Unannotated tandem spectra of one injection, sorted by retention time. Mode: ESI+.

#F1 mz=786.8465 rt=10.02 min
158.973 <67>; 174.953 <226>; 175.036 <62>; 176.063 <81>; 184.074 <1000>;
185.077 <90>; 200.951 <140>; 226.915 <62>; 226.951 <653>; 243.950 <101>;
244.983 <155>; 270.983 <81>; 294.944 <132>; 310.935 <143>; 311.923 <73>;
312.051 <78>; 378.916 <133>; 379.937 <76>

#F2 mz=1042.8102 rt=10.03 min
158.968 <170>; 200.951 <159>; 216.921 <136>; 226.953 <1000>; 227.960 <112>;
270.985 <85>; 294.930 <189>; 362.927 <492>; 404.918 <88>; 430.847 <163>;
430.904 <523>; 431.921 <85>; 438.193 <116>; 498.898 <292>; 566.884 <163>;
634.875 <106>; 702.827 <108>; 702.874 <90>

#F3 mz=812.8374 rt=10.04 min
135.002 <206>; 146.962 <71>; 146.986 <115>; 158.961 <125>; 176.071 <85>;
184.073 <1000>; 200.954 <713>; 207.002 <95>; 216.921 <90>; 226.953 <471>;
265.962 <72>; 270.967 <187>; 336.927 <352>; 338.968 <77>; 404.909 <155>;
406.961 <95>; 472.910 <142>; 751.536 <85>

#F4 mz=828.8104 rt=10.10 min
158.964 <234>; 184.069 <55>; 200.957 <99>; 216.921 <406>; 218.884 <56>;
218.923 <160>; 226.952 <1000>; 270.987 <58>; 284.906 <101>; 294.929 <93>;
336.922 <50>; 352.900 <276>; 354.841 <51>; 354.894 <116>; 362.927 <152>;
420.851 <85>; 420.883 <135>; 430.906 <103>

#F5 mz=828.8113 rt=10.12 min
134.998 <73>; 158.963 <197>; 184.065 <61>; 200.948 <84>; 202.954 <59>;
216.888 <63>; 216.920 <365>; 218.922 <183>; 226.948 <1000>; 294.936 <99>;
336.917 <74>; 352.897 <285>; 354.885 <63>; 362.882 <60>; 362.907 <102>;
420.883 <83>; 422.864 <62>; 430.912 <90>

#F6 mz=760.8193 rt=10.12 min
158.961 <215>; 176.063 <52>; 184.074 <179>; 200.951 <106>; 211.088 <55>;
216.883 <65>; 216.922 <383>; 218.922 <224>; 226.950 <1000>; 227.959 <114>;
270.974 <45>; 284.913 <67>; 336.919 <58>; 352.887 <171>; 362.929 <50>;
420.887 <79>; 422.953 <51>; 430.907 <58>

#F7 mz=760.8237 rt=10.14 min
135.006 <87>; 158.970 <177>; 184.063 <107>; 200.951 <138>; 216.921 <317>;
217.932 <63>; 218.917 <165>; 226.950 <1000>; 227.942 <60>; 282.961 <53>;
294.928 <77>; 336.917 <51>; 352.896 <173>; 362.919 <125>; 420.882 <85>;
421.896 <50>; 422.874 <51>; 430.909 <61>

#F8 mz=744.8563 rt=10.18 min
135.003 <113>; 200.915 <67>; 200.953 <1000>; 216.927 <85>; 226.953 <273>;
265.965 <42>; 270.975 <216>; 336.926 <235>; 404.915 <100>; 649.536 <48>

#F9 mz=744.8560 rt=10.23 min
135.004 <239>; 158.960 <146>; 176.058 <50>; 195.100 <49>; 200.885 <47>;
200.954 <1000>; 201.946 <58>; 226.912 <48>; 226.951 <461>; 234.953 <47>;
242.941 <76>; 270.979 <196>; 318.878 <48>; 336.925 <309>; 362.931 <56>;
394.889 <45>; 404.902 <52>; 404.975 <63>

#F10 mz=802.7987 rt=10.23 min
135.005 <44>; 158.967 <203>; 200.956 <146>; 216.921 <85>; 226.903 <43>;
226.952 <1000>; 227.932 <53>; 271.985 <41>; 294.916 <41>; 294.943 <58>;
336.926 <67>; 362.929 <55>; 392.896 <41>; 394.887 <53>

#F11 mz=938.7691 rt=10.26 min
158.963 <273>; 200.957 <196>; 216.926 <97>; 226.951 <1000>; 227.946 <68>;
256.956 <87>; 270.981 <99>; 294.944 <128>; 336.927 <108>; 362.879 <175>;
362.919 <230>; 363.934 <62>; 404.918 <76>; 430.854 <62>; 430.916 <228>;
498.911 <87>; 566.857 <64>; 598.843 <82>

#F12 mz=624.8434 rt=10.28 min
158.964 <169>; 184.883 <45>; 200.958 <61>; 216.920 <308>; 218.915 <93>;
226.952 <472>; 294.957 <42>; 305.001 <45>; 311.285 <48>; 331.946 <49>;
340.363 <45>; 393.967 <78>; 475.987 <49>; 477.987 <65>; 539.997 <106>;
558.016 <102>; 622.024 <1000>; 623.023 <223>

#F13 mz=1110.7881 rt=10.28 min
158.945 <78>; 158.964 <84>; 200.952 <87>; 226.950 <1000>; 294.941 <250>;
311.924 <90>; 362.916 <458>; 430.823 <104>; 430.904 <518>; 465.220 <77>;
498.861 <187>; 498.905 <470>; 559.542 <79>; 566.834 <156>; 566.885 <149>;
634.862 <130>; 702.859 <103>; 770.823 <77>

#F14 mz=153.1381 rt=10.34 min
96.081 <110>; 153.138 <1000>

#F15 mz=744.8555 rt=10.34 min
135.001 <167>; 158.959 <108>; 175.037 <44>; 184.059 <41>; 200.917 <89>;
200.951 <1000>; 216.922 <59>; 226.949 <346>; 270.976 <381>; 310.935 <43>;
336.924 <273>; 337.886 <40>; 362.910 <56>; 404.910 <130>; 464.897 <44>

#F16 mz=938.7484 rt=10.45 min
158.962 <263>; 200.948 <204>; 216.917 <84>; 226.949 <1000>; 227.954 <73>;
270.973 <165>; 294.929 <63>; 326.900 <64>; 336.924 <109>; 362.929 <360>;
420.871 <86>; 430.862 <81>; 430.911 <246>; 465.933 <67>; 472.912 <73>;
498.886 <73>; 530.856 <85>; 540.895 <62>

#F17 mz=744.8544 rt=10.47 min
134.998 <178>; 158.968 <103>; 200.951 <1000>; 201.951 <84>; 204.057 <42>;
226.915 <40>; 226.951 <409>; 268.939 <57>; 270.974 <348>; 286.988 <55>;
316.871 <40>; 336.930 <362>; 404.908 <101>

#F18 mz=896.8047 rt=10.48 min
158.956 <130>; 200.911 <79>; 200.954 <138>; 216.923 <310>; 226.949 <1000>;
270.972 <103>; 284.893 <69>; 294.941 <86>; 336.929 <83>; 352.825 <89>;
352.898 <325>; 353.896 <76>; 362.922 <112>; 420.853 <197>; 420.887 <234>;
422.863 <130>; 430.905 <154>; 488.862 <122>

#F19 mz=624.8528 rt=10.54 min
158.937 <63>; 158.967 <189>; 200.954 <141>; 216.924 <230>; 218.907 <60>;
218.925 <101>; 226.951 <378>; 227.951 <64>; 331.945 <58>; 393.968 <73>;
455.976 <50>; 475.951 <50>; 477.994 <110>; 478.987 <53>; 539.995 <125>;
558.019 <119>; 622.030 <1000>; 623.032 <285>

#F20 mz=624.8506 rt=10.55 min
158.965 <180>; 200.957 <131>; 216.922 <198>; 218.921 <52>; 226.919 <58>;
226.954 <268>; 393.962 <76>; 455.987 <72>; 477.977 <64>; 540.009 <155>;
557.998 <43>; 558.029 <56>; 602.038 <44>; 621.878 <60>; 622.026 <1000>;
623.036 <183>

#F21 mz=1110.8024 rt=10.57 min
158.967 <70>; 226.952 <1000>; 294.884 <73>; 294.937 <186>; 336.934 <107>;
362.927 <615>; 363.920 <62>; 394.894 <70>; 430.821 <81>; 430.908 <755>;
431.906 <64>; 498.892 <359>; 566.896 <436>; 567.884 <60>; 634.786 <68>;
634.860 <174>; 702.863 <88>; 770.835 <105>

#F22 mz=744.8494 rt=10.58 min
134.985 <85>; 135.003 <181>; 158.941 <66>; 158.966 <149>; 189.044 <48>;
200.952 <1000>; 201.951 <51>; 226.949 <500>; 265.973 <57>; 270.977 <220>;
336.927 <244>; 336.988 <52>; 404.919 <71>; 406.955 <49>

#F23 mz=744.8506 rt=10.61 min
135.003 <146>; 158.959 <59>; 200.909 <51>; 200.952 <1000>; 216.913 <65>;
226.957 <438>; 227.965 <65>; 254.945 <56>; 268.947 <40>; 269.999 <47>;
270.978 <276>; 271.965 <41>; 336.876 <90>; 336.929 <371>; 404.973 <64>

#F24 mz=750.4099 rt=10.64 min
158.968 <44>; 216.920 <56>; 226.950 <247>; 270.973 <94>; 709.230 <47>;
709.379 <1000>; 710.383 <521>; 711.375 <474>; 712.387 <208>; 713.356 <45>

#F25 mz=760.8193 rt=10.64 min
109.052 <60>; 158.961 <212>; 184.074 <144>; 198.962 <62>; 200.953 <306>;
216.920 <529>; 218.922 <146>; 226.951 <1000>; 270.982 <124>; 284.904 <193>;
285.015 <59>; 294.935 <90>; 325.218 <85>; 336.887 <53>; 336.932 <54>;
352.905 <158>; 354.897 <102>; 362.925 <132>

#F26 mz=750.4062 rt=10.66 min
226.951 <147>; 270.983 <71>; 709.380 <1000>; 710.381 <496>; 711.376 <396>;
712.377 <178>

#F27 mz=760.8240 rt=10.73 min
158.960 <188>; 174.944 <45>; 184.074 <230>; 200.950 <290>; 202.974 <50>;
209.098 <51>; 216.921 <438>; 218.920 <147>; 226.953 <1000>; 227.960 <122>;
270.002 <41>; 270.972 <90>; 294.934 <77>; 336.922 <81>; 352.893 <191>;
362.921 <65>; 420.881 <84>; 691.514 <52>

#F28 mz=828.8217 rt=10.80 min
135.004 <100>; 158.963 <218>; 200.950 <77>; 216.926 <333>; 218.924 <65>;
226.951 <1000>; 270.975 <52>; 284.913 <68>; 294.949 <134>; 336.916 <146>;
352.890 <188>; 362.915 <146>; 378.910 <58>; 420.812 <61>; 420.885 <110>;
422.883 <58>; 430.915 <73>; 488.876 <64>

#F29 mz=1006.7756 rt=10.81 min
134.027 <62>; 158.965 <210>; 200.955 <60>; 226.952 <1000>; 243.941 <80>;
270.960 <73>; 270.985 <72>; 294.923 <58>; 336.929 <95>; 362.926 <232>;
420.890 <61>; 430.910 <311>; 462.873 <64>; 466.918 <52>; 498.906 <176>;
532.873 <54>; 600.831 <51>; 760.818 <62>

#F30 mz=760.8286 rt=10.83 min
158.964 <399>; 184.071 <125>; 200.953 <219>; 204.988 <56>; 216.922 <347>;
218.919 <175>; 226.951 <1000>; 227.943 <50>; 270.985 <89>; 336.926 <63>;
351.039 <49>; 352.896 <163>; 355.984 <51>; 362.922 <170>; 406.965 <48>;
420.873 <116>; 430.928 <57>; 530.879 <49>

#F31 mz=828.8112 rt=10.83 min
158.965 <363>; 174.954 <76>; 200.948 <156>; 216.922 <388>; 217.925 <76>;
218.906 <163>; 226.951 <1000>; 285.924 <73>; 294.932 <103>; 336.931 <147>;
352.897 <244>; 354.876 <71>; 354.901 <76>; 362.929 <194>; 420.867 <117>;
420.896 <174>; 421.880 <124>; 430.914 <77>

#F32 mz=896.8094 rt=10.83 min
158.962 <233>; 200.956 <129>; 216.891 <81>; 216.929 <190>; 226.950 <1000>;
270.978 <149>; 288.985 <69>; 294.939 <94>; 298.030 <64>; 352.890 <157>;
354.898 <77>; 362.929 <247>; 420.827 <88>; 420.871 <126>; 422.881 <68>;
430.918 <100>; 488.882 <63>; 827.583 <68>

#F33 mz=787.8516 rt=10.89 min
158.965 <250>; 174.948 <67>; 176.070 <93>; 184.075 <558>; 200.956 <134>;
226.950 <1000>; 239.102 <82>; 243.898 <81>; 243.934 <93>; 244.974 <67>;
270.975 <99>; 310.945 <83>; 311.011 <71>; 336.922 <187>; 362.928 <84>;
378.916 <88>; 380.933 <92>; 447.893 <77>

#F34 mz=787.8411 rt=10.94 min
158.957 <97>; 176.066 <98>; 184.027 <89>; 184.072 <661>; 200.951 <120>;
226.951 <1000>; 240.961 <80>; 243.942 <245>; 244.961 <79>; 244.982 <153>;
294.939 <81>; 311.924 <90>; 336.926 <66>; 362.928 <217>; 379.927 <88>;
380.947 <68>; 392.892 <66>; 472.888 <74>

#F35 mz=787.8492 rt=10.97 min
107.967 <99>; 158.965 <218>; 176.065 <108>; 184.072 <911>; 200.956 <215>;
226.895 <103>; 226.952 <1000>; 243.942 <184>; 244.976 <138>; 294.940 <114>;
311.004 <90>; 312.981 <85>; 362.929 <157>; 378.948 <84>; 430.905 <108>;
447.874 <79>; 531.369 <77>; 785.610 <75>

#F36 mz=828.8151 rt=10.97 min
135.002 <129>; 158.962 <197>; 200.961 <108>; 216.922 <563>; 218.925 <269>;
226.952 <1000>; 227.954 <71>; 265.977 <65>; 270.982 <138>; 294.933 <93>;
336.927 <81>; 352.893 <167>; 354.902 <86>; 362.914 <146>; 430.906 <79>;
472.875 <100>; 556.863 <90>; 601.872 <66>

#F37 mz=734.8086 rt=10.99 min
158.964 <200>; 200.952 <68>; 226.876 <48>; 226.951 <1000>; 227.943 <44>;
270.976 <123>; 294.935 <133>; 324.904 <54>; 362.900 <63>; 362.932 <155>;
430.927 <132>; 673.515 <41>

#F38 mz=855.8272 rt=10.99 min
158.966 <148>; 200.954 <134>; 226.951 <1000>; 243.924 <73>; 244.979 <108>;
310.939 <67>; 310.976 <64>; 311.001 <99>; 312.031 <113>; 336.928 <94>;
352.890 <81>; 362.922 <145>; 378.908 <80>; 379.896 <83>; 430.859 <73>;
430.910 <76>; 446.893 <87>; 447.903 <105>

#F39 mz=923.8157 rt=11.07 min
158.965 <145>; 200.954 <281>; 216.926 <85>; 226.953 <1000>; 243.920 <90>;
270.974 <164>; 294.921 <105>; 294.944 <106>; 310.990 <81>; 311.017 <92>;
312.039 <86>; 336.918 <83>; 362.931 <246>; 379.916 <83>; 430.917 <222>;
447.904 <168>; 855.689 <90>; 922.026 <83>

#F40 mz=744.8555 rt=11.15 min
135.003 <345>; 158.963 <112>; 200.954 <1000>; 222.930 <60>; 226.953 <539>;
268.945 <55>; 270.976 <551>; 311.926 <58>; 312.041 <87>; 313.046 <55>;
318.944 <59>; 336.867 <78>; 336.924 <331>; 362.922 <101>; 404.914 <102>;
406.980 <67>; 474.947 <91>; 742.479 <70>

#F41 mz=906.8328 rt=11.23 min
158.964 <84>; 226.951 <1000>; 294.934 <140>; 362.921 <460>; 430.911 <286>;
498.898 <86>; 566.885 <46>

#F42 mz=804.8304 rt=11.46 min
158.963 <44>; 200.939 <54>; 226.950 <1000>; 227.944 <80>; 270.975 <115>;
294.938 <103>; 308.959 <47>; 336.907 <66>; 338.933 <47>; 362.920 <323>;
396.918 <71>; 430.884 <111>; 430.916 <162>; 431.920 <76>; 460.863 <66>;
463.189 <47>; 465.209 <84>; 532.953 <53>

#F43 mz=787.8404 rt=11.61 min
135.001 <72>; 158.959 <150>; 184.076 <521>; 200.948 <103>; 226.895 <57>;
226.951 <1000>; 227.960 <84>; 243.905 <77>; 243.941 <308>; 294.931 <94>;
311.930 <76>; 312.042 <79>; 312.968 <61>; 362.921 <129>; 378.998 <57>;
379.915 <61>; 380.962 <66>; 430.916 <153>

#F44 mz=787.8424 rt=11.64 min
134.993 <61>; 158.961 <179>; 175.037 <68>; 176.068 <132>; 177.059 <59>;
184.074 <370>; 200.949 <113>; 226.906 <107>; 226.950 <1000>; 227.951 <66>;
243.906 <62>; 243.940 <257>; 270.975 <92>; 294.939 <98>; 312.017 <68>;
362.916 <75>; 430.917 <77>; 433.953 <58>

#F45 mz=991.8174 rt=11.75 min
158.964 <132>; 226.950 <1000>; 243.948 <96>; 270.966 <102>; 294.913 <65>;
294.950 <90>; 311.904 <64>; 312.038 <110>; 336.930 <86>; 362.931 <180>;
379.912 <242>; 392.936 <77>; 430.903 <176>; 430.923 <177>; 447.896 <87>;
498.874 <64>; 515.890 <84>; 583.863 <115>

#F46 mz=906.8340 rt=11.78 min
158.966 <93>; 226.950 <1000>; 227.953 <51>; 294.937 <114>; 362.929 <392>;
430.917 <318>; 498.909 <50>; 566.888 <55>

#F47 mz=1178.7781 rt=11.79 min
158.966 <164>; 226.950 <1000>; 294.932 <259>; 362.920 <486>; 430.844 <177>;
430.912 <784>; 431.902 <114>; 498.903 <395>; 499.904 <78>; 566.895 <453>;
634.767 <111>; 634.876 <262>; 636.896 <80>; 702.827 <125>; 702.877 <150>;
770.856 <125>; 838.819 <97>; 906.762 <85>

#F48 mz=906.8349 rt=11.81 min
158.962 <90>; 226.951 <1000>; 227.956 <43>; 294.932 <64>; 294.946 <70>;
362.925 <392>; 430.915 <309>; 498.901 <85>

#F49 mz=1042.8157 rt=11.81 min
135.007 <58>; 158.962 <107>; 200.945 <46>; 226.871 <69>; 226.951 <1000>;
227.957 <55>; 294.937 <169>; 298.028 <47>; 362.929 <963>; 363.916 <71>;
430.911 <912>; 431.909 <77>; 498.899 <396>; 566.880 <194>; 634.879 <156>;
702.817 <56>; 702.879 <161>; 770.804 <49>

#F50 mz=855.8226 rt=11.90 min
175.032 <61>; 226.950 <1000>; 228.961 <42>; 243.939 <207>; 270.976 <68>;
290.963 <46>; 306.832 <44>; 311.920 <85>; 312.038 <200>; 314.038 <43>;
315.001 <54>; 362.926 <131>; 379.914 <86>; 380.929 <46>; 430.875 <44>;
430.908 <113>; 447.773 <63>; 498.898 <51>

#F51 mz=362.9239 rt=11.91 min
158.963 <1000>; 161.033 <49>; 162.046 <56>; 226.947 <143>; 361.122 <116>

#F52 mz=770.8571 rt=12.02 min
158.965 <198>; 226.952 <1000>; 227.956 <52>; 294.940 <74>; 362.925 <133>;
430.915 <82>

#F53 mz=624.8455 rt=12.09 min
158.964 <129>; 200.949 <271>; 216.925 <295>; 218.921 <139>; 226.951 <525>;
269.082 <57>; 269.935 <54>; 331.942 <62>; 413.977 <132>; 415.976 <67>;
455.999 <75>; 475.995 <67>; 477.997 <202>; 540.013 <322>; 558.008 <73>;
622.026 <1000>; 623.037 <287>; 623.326 <52>

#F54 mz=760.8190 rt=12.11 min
158.965 <225>; 184.073 <621>; 200.951 <446>; 216.879 <69>; 216.924 <365>;
218.922 <178>; 226.953 <1000>; 227.937 <61>; 270.975 <76>; 280.990 <59>;
285.027 <48>; 286.991 <58>; 352.898 <158>; 362.929 <105>; 420.892 <94>;
485.266 <55>; 488.865 <57>; 659.565 <48>

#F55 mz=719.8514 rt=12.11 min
107.966 <48>; 135.002 <57>; 158.966 <194>; 177.048 <70>; 200.957 <99>;
226.948 <1000>; 227.963 <49>; 228.964 <48>; 242.935 <51>; 243.900 <46>;
243.943 <242>; 270.980 <44>; 315.017 <65>; 362.914 <80>; 379.917 <46>;
437.211 <45>; 515.867 <65>

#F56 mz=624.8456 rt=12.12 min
134.999 <60>; 158.967 <177>; 200.953 <202>; 216.920 <223>; 218.916 <67>;
226.912 <62>; 226.952 <301>; 353.921 <41>; 393.973 <63>; 415.977 <54>;
455.984 <61>; 477.982 <46>; 539.998 <80>; 558.025 <66>; 622.025 <1000>;
623.030 <215>

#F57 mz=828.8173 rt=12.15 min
135.007 <91>; 146.986 <97>; 158.964 <252>; 184.067 <89>; 200.955 <507>;
216.918 <415>; 218.922 <85>; 226.952 <1000>; 243.938 <87>; 284.919 <116>;
285.933 <90>; 294.936 <236>; 336.926 <92>; 352.903 <172>; 362.928 <167>;
420.877 <78>; 472.886 <85>; 489.905 <64>

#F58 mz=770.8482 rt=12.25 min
158.964 <143>; 226.951 <1000>; 362.926 <202>; 430.913 <122>

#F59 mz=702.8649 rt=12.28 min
158.964 <222>; 184.074 <276>; 226.951 <1000>; 362.925 <75>; 430.915 <41>

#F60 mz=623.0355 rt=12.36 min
280.896 <90>; 289.939 <195>; 311.947 <92>; 331.956 <84>; 352.927 <78>;
393.970 <169>; 413.979 <223>; 415.959 <161>; 455.989 <325>; 475.998 <184>;
477.990 <391>; 478.974 <79>; 539.862 <90>; 539.928 <94>; 540.007 <1000>;
541.006 <163>; 558.019 <337>; 623.032 <939>

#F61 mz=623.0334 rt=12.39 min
125.993 <70>; 289.940 <61>; 290.928 <64>; 309.952 <63>; 331.951 <87>;
351.947 <131>; 393.970 <216>; 411.984 <63>; 413.978 <182>; 415.964 <92>;
455.989 <118>; 457.995 <62>; 475.994 <190>; 477.990 <307>; 540.006 <1000>;
540.997 <79>; 558.019 <323>; 623.031 <774>

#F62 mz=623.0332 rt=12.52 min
168.004 <50>; 287.943 <59>; 289.944 <70>; 329.953 <49>; 331.950 <152>;
351.962 <89>; 353.954 <89>; 393.971 <233>; 413.973 <145>; 415.973 <179>;
455.989 <245>; 457.989 <64>; 475.993 <257>; 477.988 <423>; 540.006 <959>;
541.011 <168>; 558.016 <301>; 623.032 <1000>

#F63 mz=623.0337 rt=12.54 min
289.944 <83>; 331.951 <132>; 351.962 <95>; 353.959 <52>; 391.977 <61>;
393.970 <252>; 413.969 <110>; 415.971 <135>; 455.987 <226>; 457.987 <70>;
475.993 <244>; 477.936 <101>; 477.989 <356>; 478.993 <57>; 540.007 <1000>;
541.012 <132>; 558.020 <374>; 623.033 <966>

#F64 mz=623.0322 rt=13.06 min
269.942 <57>; 289.944 <107>; 331.952 <116>; 351.958 <74>; 353.950 <47>;
393.971 <274>; 413.975 <175>; 415.969 <143>; 455.986 <204>; 457.982 <76>;
475.994 <249>; 477.989 <368>; 478.978 <49>; 540.006 <1000>; 541.013 <118>;
558.013 <323>; 559.022 <53>; 623.031 <947>

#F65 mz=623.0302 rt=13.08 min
269.935 <52>; 289.943 <63>; 311.950 <50>; 331.953 <129>; 351.961 <94>;
393.970 <221>; 413.975 <160>; 415.971 <133>; 455.987 <192>; 457.980 <51>;
475.992 <188>; 477.989 <381>; 478.985 <69>; 540.006 <1000>; 541.008 <119>;
558.019 <316>; 559.018 <51>; 623.032 <883>

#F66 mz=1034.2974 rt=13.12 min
301.145 <99>; 413.265 <1000>; 414.184 <59>; 414.231 <203>; 414.287 <180>;
415.279 <67>; 622.036 <64>; 643.992 <103>; 649.702 <54>; 716.713 <56>

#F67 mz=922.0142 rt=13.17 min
113.075 <26>; 132.993 <32>; 301.137 <26>; 622.015 <37>; 789.960 <33>;
789.999 <44>; 922.010 <1000>

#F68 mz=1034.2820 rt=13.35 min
301.142 <120>; 413.184 <95>; 413.263 <1000>; 414.262 <365>; 415.264 <104>;
416.240 <50>

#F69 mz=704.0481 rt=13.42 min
223.031 <55>; 377.177 <55>; 581.983 <65>; 602.032 <92>; 622.029 <109>;
644.012 <1000>; 644.920 <74>; 644.976 <107>; 645.033 <133>; 646.002 <61>;
646.037 <82>; 685.967 <65>

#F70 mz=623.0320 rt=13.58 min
289.942 <68>; 329.960 <51>; 331.955 <128>; 351.961 <104>; 352.943 <47>;
373.965 <45>; 393.970 <231>; 413.979 <154>; 415.973 <173>; 455.987 <188>;
457.982 <65>; 475.994 <195>; 477.993 <346>; 478.997 <48>; 540.008 <1000>;
541.015 <152>; 558.017 <344>; 623.032 <841>

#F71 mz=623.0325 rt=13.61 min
289.945 <75>; 291.940 <56>; 331.951 <107>; 351.961 <86>; 353.953 <61>;
393.970 <240>; 413.976 <132>; 415.972 <132>; 455.987 <209>; 457.985 <69>;
475.993 <233>; 477.988 <408>; 478.985 <59>; 540.006 <1000>; 541.010 <108>;
558.017 <357>; 559.019 <53>; 623.030 <920>

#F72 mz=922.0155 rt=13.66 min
175.025 <32>; 301.144 <32>; 789.955 <51>; 790.006 <37>; 922.017 <1000>

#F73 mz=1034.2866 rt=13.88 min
301.139 <131>; 305.012 <47>; 373.870 <56>; 413.264 <1000>; 414.269 <281>;
415.270 <54>; 431.280 <47>

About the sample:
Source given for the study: animalia
Mass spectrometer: maXis
Preparation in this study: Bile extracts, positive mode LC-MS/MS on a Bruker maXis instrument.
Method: positive mode LC-MS/MS, maXis
Material: bile
Title: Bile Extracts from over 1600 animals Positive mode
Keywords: Bile Acids, Animals, Bile Salts
